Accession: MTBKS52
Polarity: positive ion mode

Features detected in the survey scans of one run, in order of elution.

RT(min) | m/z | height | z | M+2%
14.65 | 633.601 | 1.7e1 | - | -
14.65 | 143.963 | 7.4e1 | - | -
14.65 | 482.474 | 4.9e1 | - | -
14.65 | 507.479 | 1.7e1 | - | -
14.65 | 571.521 | 1.7e1 | - | -
14.67 | 139.985 | 5.3e1 | - | -
14.67 | 618.599 | 3.3e1 | - | -
14.67 | 672.644 | 1.6e1 | - | -
14.68 | 530.457 | 2.2e1 | - | -
14.68 | 658.568 | 2.1e1 | - | -
14.69 | 505.459 | 1.7e1 | - | -
14.70 | 100.011 | 1.9e1 | - | -
14.70 | 700.648 | 1.4e1 | - | -
14.70 | 486.544 | 1.2e1 | - | -
14.70 | 113.516 | 1.2e1 | - | -
14.71 | 100.513 | 5.8e1 | - | -
14.71 | 618.608 | 3.9e1 | - | -
14.71 | 100.015 | 1.8e1 | - | -
14.71 | 663.648 | 1.5e1 | - | -
14.71 | 609.624 | 1.3e1 | - | -
14.72 | 506.476 | 6.6e1 | - | -
14.72 | 516.481 | 2.5e1 | - | -
14.72 | 732.508 | 2.5e1 | - | -
14.72 | 661.631 | 1.2e1 | - | -
14.73 | 624.632 | 3.1e1 | - | -
14.73 | 504.506 | 1.7e1 | - | -
14.74 | 141.002 | 5.7e1 | - | -
14.74 | 620.601 | 4.5e1 | - | -
14.74 | 492.454 | 3.5e1 | - | -
14.74 | 114.025 | 1.2e1 | - | -
14.75 | 548.518 | 4.8e1 | - | -
14.76 | 498.503 | 3.4e1 | - | -
14.77 | 113.019 | 5.5e1 | - | -
14.78 | 552.555 | 6.1e1 | - | -
14.78 | 581.585 | 2.8e1 | - | -
14.78 | 678.676 | 1.7e1 | - | -
14.79 | 617.573 | 1.7e1 | - | -
14.80 | 520.493 | 7.0e1 | - | -
14.81 | 145.956 | 4.0e1 | - | -
14.81 | 586.504 | 2.8e1 | - | -
